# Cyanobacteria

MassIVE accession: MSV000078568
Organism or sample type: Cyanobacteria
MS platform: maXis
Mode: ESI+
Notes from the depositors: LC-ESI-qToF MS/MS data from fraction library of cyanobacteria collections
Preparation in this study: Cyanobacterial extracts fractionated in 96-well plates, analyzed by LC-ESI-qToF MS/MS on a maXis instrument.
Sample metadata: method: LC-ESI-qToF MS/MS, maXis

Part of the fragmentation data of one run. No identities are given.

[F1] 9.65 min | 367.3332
INTENSE, above 20% of base peak at m/z 158.9622 184.8896 189.9811 190.1293 216.9191 227.7904 237.1958 252.8726 300.0456 301.1813 301.2186 327.2059 365.2931.

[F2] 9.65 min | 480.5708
INTENSE, above 20% of base peak at m/z 78.9288 155.0972 158.9597 171.0637 184.1623 367.3198 368.3112 375.3911 379.2797 411.3336 413.1701 474.1828 477.2339 477.3208.

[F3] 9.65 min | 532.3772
INTENSE, above 20% of base peak at m/z 117.0936 135.1153 214.1817 214.9570 226.9484 250.1508 270.2440 306.1845 318.7875 464.3791 466.8923 529.3575 529.8898 530.3696.

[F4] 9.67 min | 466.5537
MODERATE, 5-20% at m/z 97.8613 158.9598 199.1880 214.1813 221.1750 226.9456 242.2111 270.2438 295.0755 296.1121 326.3059 427.0167 442.0236.
INTENSE, above 20% of base peak at m/z 464.3720.

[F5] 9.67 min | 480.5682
INTENSE, above 20% of base peak at m/z 197.9738 213.0505 226.9474 242.2859 256.2957 277.0747 296.2902 344.1322 367.3162 368.3118 381.2979 442.3709 477.3995 478.4915.

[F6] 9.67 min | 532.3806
INTENSE, above 20% of base peak at m/z 190.9700 232.1389 241.0362 262.9244 395.2247 464.3678 464.5266 495.8706 521.3680 521.8680 529.3705 530.3483 530.3895 530.8663.

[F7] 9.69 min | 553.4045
INTENSE, above 20% of base peak at m/z 155.0997 220.7962 250.7524 270.3062 284.9140 313.1353 334.1754 417.7413 477.2601 518.3415 538.2455 550.6234 551.3542 551.8899.

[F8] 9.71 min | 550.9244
INTENSE, above 20% of base peak at m/z 165.1250 227.9526 268.3044 314.9514 427.7981 438.9078 466.9655 490.7963 542.7932 547.8489 548.3420 548.8322 549.0419 549.3824.

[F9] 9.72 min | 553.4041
INTENSE, above 20% of base peak at m/z 116.0686 210.1151 216.1956 226.9501 269.9920 336.2590 369.1863 380.1713 510.0879 542.3894 543.3749 544.2122 547.2012 550.6205.

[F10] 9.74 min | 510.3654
MODERATE, 5-20% at m/z 177.1126 272.1936 355.0699 359.0255 362.9218 373.2117 397.2245 500.3619 502.7751.
INTENSE, above 20% of base peak at m/z 226.9527 471.7977 499.8531 508.5458 508.5835.

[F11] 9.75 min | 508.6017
INTENSE, above 20% of base peak at m/z 158.9696 172.1166 210.1208 220.9408 226.9590 284.2883 371.1552 413.2587 422.8483 475.8477 489.2319 491.5366 505.8227 506.5685.

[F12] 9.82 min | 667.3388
INTENSE, above 20% of base peak at m/z 226.9501 465.2335 466.2317 492.2102 503.2440 504.2526 521.2917 549.2811 551.2634 566.2865 575.2676 593.2722 594.2717 649.2992.

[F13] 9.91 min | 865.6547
INTENSE, above 20% of base peak at m/z 158.9609 226.9536 249.1451 365.8034 413.2516 462.8685 566.8843 579.8641 641.2578 660.7872 715.2077 731.4395 750.2170 796.7684.

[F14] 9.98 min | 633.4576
MODERATE, 5-20% at m/z 227.9531 335.2682 382.1771 417.4940 567.0890.
INTENSE, above 20% of base peak at m/z 158.9620 226.9500 289.1378 362.9270 364.9265 430.9156 498.8955 599.9064 629.8607.

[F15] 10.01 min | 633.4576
INTENSE, above 20% of base peak at m/z 119.0834 206.1343 226.9506 269.1762 281.1655 289.9271 294.9408 320.8740 362.9270 420.8802 430.9163 432.9099 596.3593 631.4415.

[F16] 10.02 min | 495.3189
MODERATE, 5-20% at m/z 204.0795 220.9349 286.3130 348.1610 356.9074 362.9240 371.2131 381.3183 493.3183.
INTENSE, above 20% of base peak at m/z 226.9534 328.8757 471.2856 492.5498 493.5584.

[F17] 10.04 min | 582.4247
INTENSE, above 20% of base peak at m/z 108.0777 112.1094 158.9601 226.9497 243.9525 272.1879 445.3567 515.9082 516.4507 537.4484 550.2889 557.1299 579.3629 580.4410.

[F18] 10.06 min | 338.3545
INTENSE, above 20% of base peak at m/z 93.0690 107.0848 125.1321 135.1148 142.1217 153.1236 156.1401 163.1475 212.2023 268.2598 283.2029 304.3041 321.3116 322.3170.

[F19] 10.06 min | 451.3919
MODERATE, 5-20% at m/z 157.0813 158.9596 265.8754 269.8715 308.8264 323.2231 353.8681 375.2798 377.1749 385.1702 414.2776.
INTENSE, above 20% of base peak at m/z 371.1718 409.1921 413.2647.

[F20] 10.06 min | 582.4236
INTENSE, above 20% of base peak at m/z 158.9658 226.9503 226.9608 243.1385 272.7033 371.1050 423.2340 494.3122 517.8619 556.8287 571.9323 578.8726 579.3515 579.8976.

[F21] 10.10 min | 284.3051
INTENSE, above 20% of base peak at m/z 97.1030 123.1189 139.0130 158.9675 200.1977 219.1173 226.0342 243.8862 245.8799 258.9068 259.8907 263.1860 266.2827 282.1659.

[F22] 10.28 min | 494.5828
MODERATE, 5-20% at m/z 115.0574 282.8958 292.9678 294.9406 301.2131 349.2278 356.9115 360.3445 432.3682 492.6561.
INTENSE, above 20% of base peak at m/z 226.9512 362.9302 492.3627 492.5512.

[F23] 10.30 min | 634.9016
MODERATE, 5-20% at m/z 158.9662 327.9382 330.7405 354.0562 363.9287 377.9104 604.3312 631.4099 631.4460 631.6957.
INTENSE, above 20% of base peak at m/z 226.9514 362.9258 430.9104 498.9013.

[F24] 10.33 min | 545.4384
INTENSE, above 20% of base peak at m/z 155.0653 184.8844 189.0418 226.8787 226.9570 252.8800 262.1765 306.8933 311.9326 352.7985 420.2755 543.3495 543.3950 543.6613.

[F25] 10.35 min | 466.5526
INTENSE, above 20% of base peak at m/z 114.1347 122.9203 155.0257 226.9500 237.0890 237.1442 268.9670 327.8980 329.2340 364.9136 399.0598 399.1831 403.4565 464.2655.

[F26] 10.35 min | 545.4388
INTENSE, above 20% of base peak at m/z 149.0902 178.9850 270.9581 293.1376 375.3186 419.2754 421.2757 428.2064 456.8265 498.3112 506.5361 511.3080 543.4023 543.4620.

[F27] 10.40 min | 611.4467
INTENSE, above 20% of base peak at m/z 214.1440 226.9548 311.9394 404.9218 443.2838 444.8579 502.0178 563.3839 608.7646 608.9440 609.0789 609.3077 609.3981 609.4465.

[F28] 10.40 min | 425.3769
INTENSE, above 20% of base peak at m/z 132.9843 156.9217 172.1694 194.0428 210.1068 218.0991 242.8499 255.7114 288.9209 311.2931 385.1876 386.2330 422.3010 423.2297.

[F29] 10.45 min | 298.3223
MODERATE, 5-20% at m/z 137.1308 158.9624 182.8900 215.8830 231.9512 232.9126 251.1118 252.8756 257.1101 273.1947 296.1579 296.2216 296.2969.
INTENSE, above 20% of base peak at m/z 184.8895.

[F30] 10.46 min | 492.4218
FAINT, below 5% at m/z 226.2735 242.2752 272.3178 298.3508 489.9430.
MODERATE, 5-20% at m/z 271.3145.
INTENSE, above 20% of base peak at m/z 270.3119.

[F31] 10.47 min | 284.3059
INTENSE, above 20% of base peak at m/z 79.0022 98.1249 140.0219 170.9986 185.1241 207.1883 218.1817 227.2848 261.9636 273.2766.

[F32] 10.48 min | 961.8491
FAINT, below 5% at m/z 157.0843 216.9371 298.3474 492.6745 494.5374 494.6930 495.7039 540.3442.
MODERATE, 5-20% at m/z 227.0079 270.3124 271.3149 363.0241.
INTENSE, above 20% of base peak at m/z 492.5277 493.5335.

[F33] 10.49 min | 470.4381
MODERATE, 5-20% at m/z 106.1347 143.1011 154.1572 248.8553 249.0971 270.0952 373.9006 467.5263.
INTENSE, above 20% of base peak at m/z 257.0477 424.6729 466.7758 467.7755 468.1012 468.7794.

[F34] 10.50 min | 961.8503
MODERATE, 5-20% at m/z 159.0480 189.1088 272.8763 321.0270 335.0028 363.1117 494.6602 494.8189 499.1476 714.8352 856.2676.
INTENSE, above 20% of base peak at m/z 227.0679 492.6513 493.6548.

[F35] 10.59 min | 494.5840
MODERATE, 5-20% at m/z 172.1508 196.1555 271.3110 294.0446 298.3513 326.3882 327.3968 363.0145 408.0821 492.7980.
INTENSE, above 20% of base peak at m/z 214.2334 227.0070 270.3146 492.5255.

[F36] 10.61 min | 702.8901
MODERATE, 5-20% at m/z 295.0144 432.0254 460.8071 554.8896 567.0319 567.0981 672.6111 699.6868 701.2037.
INTENSE, above 20% of base peak at m/z 159.0064 227.0101 363.0175 431.0234 499.0275.

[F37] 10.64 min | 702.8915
MODERATE, 5-20% at m/z 155.9994 185.9164 228.0085 294.9375 295.0161 319.3051 349.2772 432.0296 492.5268 567.0299.
INTENSE, above 20% of base peak at m/z 159.0048 227.0086 363.0192 431.0237.

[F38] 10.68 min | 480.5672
INTENSE, above 20% of base peak at m/z 131.0502 239.1496 242.2832 254.2788 343.2216 344.6757 354.3292 369.1952 405.0251 411.1231 417.9702 439.2926 452.7487 478.2661.

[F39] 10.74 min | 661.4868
INTENSE, above 20% of base peak at m/z 145.1010 162.9413 233.1744 252.8735 320.8585 353.8088 362.9261 388.8575 430.9123 443.3182 498.8849 609.4141 628.9225 658.4061.

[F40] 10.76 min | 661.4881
INTENSE, above 20% of base peak at m/z 184.8918 186.8869 271.2501 349.3130 430.9089 434.8954 456.8409 524.8098 533.4121 575.3315 620.4083 637.4852 659.3134 659.5344.

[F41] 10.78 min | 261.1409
INTENSE, above 20% of base peak at m/z 128.0879 160.8226 178.9844 188.9830 190.9819 191.8960 192.0200 193.0776 204.1397 219.1623 220.9363 259.0352 259.1544 259.2785.

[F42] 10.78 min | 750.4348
MODERATE, 5-20% at m/z 270.3142 320.8526 430.9112 511.3323 548.8164 617.3998 693.3484 746.8464 747.8523.
INTENSE, above 20% of base peak at m/z 226.9532 709.3837 710.3837 711.3809 712.3823.

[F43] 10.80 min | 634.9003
MODERATE, 5-20% at m/z 158.9649 294.9333 299.2793 363.9313 431.9193 488.8615 498.9086 565.1123 566.8842 632.4534 632.4929.
INTENSE, above 20% of base peak at m/z 226.9516 362.9271 430.9133.

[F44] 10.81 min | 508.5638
INTENSE, above 20% of base peak at m/z 145.1447 188.1027 226.9575 256.2636 269.8598 270.3046 281.0886 308.8910 369.7856 393.2711 441.3109 483.3161 505.5222 506.5684.

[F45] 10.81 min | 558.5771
INTENSE, above 20% of base peak at m/z 146.1196 151.0312 158.9783 200.9510 226.9517 270.2588 346.2155 349.1913 354.8905 378.8250 402.3039 421.8291 524.3513 555.8224.

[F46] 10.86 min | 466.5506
INTENSE, above 20% of base peak at m/z 226.9508 227.1965 227.2565 227.9546 238.0214 242.2816 252.8780 260.9408 298.3458 320.8022 344.9008 352.7911 463.2820 464.2946.

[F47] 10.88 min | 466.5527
INTENSE, above 20% of base peak at m/z 158.9651 226.9177 226.9537 227.1966 227.9501 242.2819 243.3032 252.8794 265.9600 326.3074 362.9251 430.9099 463.2757 464.5153.

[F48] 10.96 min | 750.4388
FAINT, below 5% at m/z 226.9516 693.3441 694.3532 747.8486.
MODERATE, 5-20% at m/z 713.3889.
INTENSE, above 20% of base peak at m/z 709.3799 710.3831 711.3799 712.3809.

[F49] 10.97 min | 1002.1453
MODERATE, 5-20% at m/z 90.9786 226.9512 362.9236 387.1439 456.8365 489.0382 522.6092 566.8949 624.8444 638.8547 702.8719 898.2588.
INTENSE, above 20% of base peak at m/z 494.5650 495.5673.

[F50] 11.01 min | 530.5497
MODERATE, 5-20% at m/z 242.9956 261.2032 283.3354 390.3632 419.5055 451.9278 525.5263 528.1392.
INTENSE, above 20% of base peak at m/z 91.0003 159.0048 167.1322 227.0086 363.0166 528.6944.

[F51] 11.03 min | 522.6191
INTENSE, above 20% of base peak at m/z 162.9909 184.9808 265.0734 321.0286 358.3871 389.0470 405.7998 455.5432 457.0729 464.7586 519.7181 519.8237 520.4387 520.6558.

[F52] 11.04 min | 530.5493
MODERATE, 5-20% at m/z 61.0649 121.0480 213.9065 251.2177 309.2216 333.4032 364.1223 491.5672 496.5642 497.5828 527.6698 528.5480 528.8213.
INTENSE, above 20% of base peak at m/z 227.0652.

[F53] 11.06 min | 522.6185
MODERATE, 5-20% at m/z 385.4170.
INTENSE, above 20% of base peak at m/z 145.0539 159.0428 184.9838 201.0212 321.0317 389.0525 444.6756 457.0693 499.5872 515.6049 519.7112 520.6621 520.8456.

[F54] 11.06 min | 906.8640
MODERATE, 5-20% at m/z 109.9805 228.0667 363.1039 431.1385 505.4828 567.1763 703.2208 887.9615 904.0527.
INTENSE, above 20% of base peak at m/z 227.0675 635.1947 771.2458 903.8867 904.8901.

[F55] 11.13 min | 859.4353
MODERATE, 5-20% at m/z 353.0683 723.3463.
INTENSE, above 20% of base peak at m/z 159.0515 217.0419 227.0668 295.0874 352.9823 363.1060 385.3786 431.1298 494.8193 495.8183 557.0473 856.2155.

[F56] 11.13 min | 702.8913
MODERATE, 5-20% at m/z 295.0890 401.4233 432.1420 494.8153 669.8026 670.2969 702.8901.
INTENSE, above 20% of base peak at m/z 159.0449 227.0669 345.3354 363.1093 431.1354 567.1741 699.3384.

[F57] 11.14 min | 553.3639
FAINT, below 5% at m/z 232.0604 421.2004.
MODERATE, 5-20% at m/z 226.1992 227.1978 385.3501 441.4372 464.7640 499.5416 508.8055 509.8094 550.9086 551.6498.
INTENSE, above 20% of base peak at m/z 497.5328 498.5348.

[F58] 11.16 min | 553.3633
MODERATE, 5-20% at m/z 201.0696 213.1275 226.1972 227.2027 353.0822 441.4431 442.4338 485.7778 509.8059 550.9038 551.6432.
INTENSE, above 20% of base peak at m/z 497.5323 498.5363 508.8047.

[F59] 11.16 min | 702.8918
MODERATE, 5-20% at m/z 228.0663 345.3354 401.4346 432.1305 433.1398 500.1524 670.3102 670.8124.
INTENSE, above 20% of base peak at m/z 159.0467 227.0659 363.1134 431.1341 499.1550 567.1818.

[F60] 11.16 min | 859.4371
INTENSE, above 20% of base peak at m/z 159.0498 191.9987 227.0682 243.0579 295.0837 363.1049 431.1396 438.7281 502.1764 525.0953 526.9670 593.1140 684.1602 707.8206.

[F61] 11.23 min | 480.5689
INTENSE, above 20% of base peak at m/z 97.1238 154.1273 159.0098 206.9244 263.1982 368.2226 429.7911 437.1000 441.0533 450.3513 461.1384 463.1578 470.6576 478.5701.

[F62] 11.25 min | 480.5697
INTENSE, above 20% of base peak at m/z 107.9658 158.9637 216.9310 226.9505 270.3063 276.9289 344.8560 371.1585 417.3308 434.0025 441.2892 463.2621 476.9604 477.4847.

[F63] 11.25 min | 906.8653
MODERATE, 5-20% at m/z 263.1244 362.9261 456.8538 498.9041 508.5841 702.8633 770.8469 838.8268 903.4167 904.4513.
INTENSE, above 20% of base peak at m/z 226.9503 430.9170 566.8867 634.8815.

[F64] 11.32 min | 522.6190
FAINT, below 5% at m/z 320.8718 388.8528 456.8428.
MODERATE, 5-20% at m/z 271.2470 299.2780.
INTENSE, above 20% of base peak at m/z 270.2428 298.2745 520.4348.

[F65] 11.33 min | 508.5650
INTENSE, above 20% of base peak at m/z 184.8882 232.1390 256.2596 284.2910 301.2093 306.9124 371.1565 373.1702 439.1575 478.5046 496.4691 505.8372 506.5193 506.5745.

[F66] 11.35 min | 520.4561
FAINT, below 5% at m/z 226.2145 254.2481 300.2804 326.3047 517.3635 518.3427 518.5735.
MODERATE, 5-20% at m/z 270.3157 272.2478.
INTENSE, above 20% of base peak at m/z 270.2431 271.2461 298.2744 299.2768.

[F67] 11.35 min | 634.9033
MODERATE, 5-20% at m/z 147.9383 270.2412 347.1142 431.9162 499.9027 533.3271 566.8831 629.9453 632.1293 632.4700.
INTENSE, above 20% of base peak at m/z 158.9638 226.9515 362.9247 430.9143.

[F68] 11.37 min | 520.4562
FAINT, below 5% at m/z 517.5204 518.3378 518.3795 518.5242 518.8433.
MODERATE, 5-20% at m/z 226.9513 270.3165 326.3025 518.5687.
INTENSE, above 20% of base peak at m/z 242.2101 270.2431 271.2453 298.2744 299.2780.

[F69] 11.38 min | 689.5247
INTENSE, above 20% of base peak at m/z 158.9573 226.9512 236.1980 243.1757 272.2270 298.2836 400.2568 420.8889 422.9064 471.3319 477.1909 685.4454 686.4373 687.5036.

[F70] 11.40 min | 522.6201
FAINT, below 5% at m/z 270.3186 299.2808 320.8647 326.3040 354.3398 355.3404 362.9250 520.5793 520.7167.
MODERATE, 5-20% at m/z 242.2115 270.2421 271.2456 298.2731.
INTENSE, above 20% of base peak at m/z 520.4329.

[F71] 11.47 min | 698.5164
MODERATE, 5-20% at m/z 218.9806 363.0179 422.9961 499.0276 559.0131 585.5970 635.0388 693.6397 696.1820 696.7006.
INTENSE, above 20% of base peak at m/z 159.0052 227.0087 431.0237 567.0316.

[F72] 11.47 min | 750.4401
FAINT, below 5% at m/z 161.0667 569.3892 669.6251 693.5256 695.5273 717.6935 746.9818 748.0361.
MODERATE, 5-20% at m/z 227.0090 747.0329.
INTENSE, above 20% of base peak at m/z 709.5606 710.5625 711.5620 712.5630.

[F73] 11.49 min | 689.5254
INTENSE, above 20% of base peak at m/z 185.1876 201.0002 216.9768 227.0079 249.2261 297.7706 301.2940 398.3365 431.0225 488.9942 553.0854 685.6120 686.6063 687.6172.

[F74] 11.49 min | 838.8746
MODERATE, 5-20% at m/z 235.1906 293.0366 293.2718 363.0188 405.0175 499.0204 500.0227 771.1146.
INTENSE, above 20% of base peak at m/z 159.0036 227.0089 431.0219 567.0301 635.0361 703.0351.

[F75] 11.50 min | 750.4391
FAINT, below 5% at m/z 159.0171 381.2999 494.6901 495.6902 521.3484 709.8719 747.0369 747.7546.
MODERATE, 5-20% at m/z 227.0098 712.5621 713.5734.
INTENSE, above 20% of base peak at m/z 709.5612 710.5617 711.5587.

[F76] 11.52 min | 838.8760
MODERATE, 5-20% at m/z 158.9666 221.1235 227.9582 301.2104 498.9031 604.9427 634.1837 770.8553.
INTENSE, above 20% of base peak at m/z 226.9501 362.9268 430.9144 566.8854 634.8644 702.8640.

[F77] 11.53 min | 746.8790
MODERATE, 5-20% at m/z 200.9482 226.9525 363.9247 430.9233 472.9056 495.5668 515.8865 518.1669 566.8803 711.3815 719.2004 744.8373.
INTENSE, above 20% of base peak at m/z 709.3790 710.3801.

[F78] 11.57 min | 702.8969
MODERATE, 5-20% at m/z 147.1226 289.1016 294.9362 345.1551 430.9745 431.9155 566.8861 699.4849.
INTENSE, above 20% of base peak at m/z 158.9627 226.9518 362.9282 430.9133 498.8967 698.9803.

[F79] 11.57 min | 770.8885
MODERATE, 5-20% at m/z 123.1157 197.9780 227.9567 321.8734 499.9388 634.8702 699.5107 702.8624.
INTENSE, above 20% of base peak at m/z 158.9624 226.9504 362.9246 430.9139 498.8990 566.8853.

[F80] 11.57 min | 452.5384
INTENSE, above 20% of base peak at m/z 128.1450 142.0834 184.8775 242.2873 254.2860 256.2700 286.3002 312.3591 336.8450 337.8464 382.2688 385.1635 450.3260 450.3556.

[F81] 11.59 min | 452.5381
INTENSE, above 20% of base peak at m/z 112.0514 180.9856 184.8908 190.9794 214.2478 226.2566 226.9486 251.8357 361.6561 381.2910 385.1865 450.2369 450.2918 450.3805.

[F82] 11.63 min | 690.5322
INTENSE, above 20% of base peak at m/z 158.9630 173.0724 175.1362 175.9588 200.9484 226.9506 352.8910 362.9160 520.8143 591.4504 624.8509 687.4385 687.5132 688.9951.

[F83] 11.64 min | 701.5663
MODERATE, 5-20% at m/z 294.9394 431.9203 432.9160 498.9033 566.8743 634.8713.
INTENSE, above 20% of base peak at m/z 158.9636 226.9518 362.9247 430.9102 566.8827 698.4827 698.9860 699.4867.

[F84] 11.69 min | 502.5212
MODERATE, 5-20% at m/z 240.1233 371.1742 435.3842.
INTENSE, above 20% of base peak at m/z 158.9636 182.9045 226.9515 227.9553 228.9521 284.9643 320.8607 388.8536 422.9597 499.3561 500.5199.

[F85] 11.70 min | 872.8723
MODERATE, 5-20% at m/z 144.9819 155.1107 243.9497 341.2188 437.3004 498.9020 565.8325 566.8857 702.8782 844.1053 869.6838.
INTENSE, above 20% of base peak at m/z 226.9521 362.9323 430.9155.

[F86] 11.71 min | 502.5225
INTENSE, above 20% of base peak at m/z 158.9620 184.8822 226.9525 228.9639 245.8833 295.2227 302.7510 318.8697 390.0355 430.9233 458.9544 473.9398 500.1461 500.5240.

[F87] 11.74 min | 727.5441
INTENSE, above 20% of base peak at m/z 128.9544 184.8905 226.9541 227.9562 249.2206 328.0164 354.8941 388.8650 430.9138 599.8793 685.4308 686.4382 725.0062 725.7052.

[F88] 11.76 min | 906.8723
MODERATE, 5-20% at m/z 158.9640 227.9518 294.9377 498.8975 567.8786 634.8750 702.8668 703.8706 770.8557 903.5500.
INTENSE, above 20% of base peak at m/z 226.9513 362.9237 430.9120 566.8867.

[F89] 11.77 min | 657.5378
INTENSE, above 20% of base peak at m/z 65.9605 140.1398 221.1252 226.9536 252.8782 302.1420 369.3168 471.4263 566.8880 581.8816 587.5450 613.5595 654.3885 655.6311.

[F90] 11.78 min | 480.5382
INTENSE, above 20% of base peak at m/z 95.0867 158.9632 214.2560 228.2349 238.2486 256.2602 257.2671 281.3106 353.2838 371.1758 375.2713 377.8005 464.8042 477.4659.

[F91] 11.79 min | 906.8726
MODERATE, 5-20% at m/z 294.9431 430.9135 498.9071 635.8824 636.8821 771.8489.
INTENSE, above 20% of base peak at m/z 158.9646 226.9519 362.9262 566.8893 634.8749 702.8629 770.8561 903.5441.
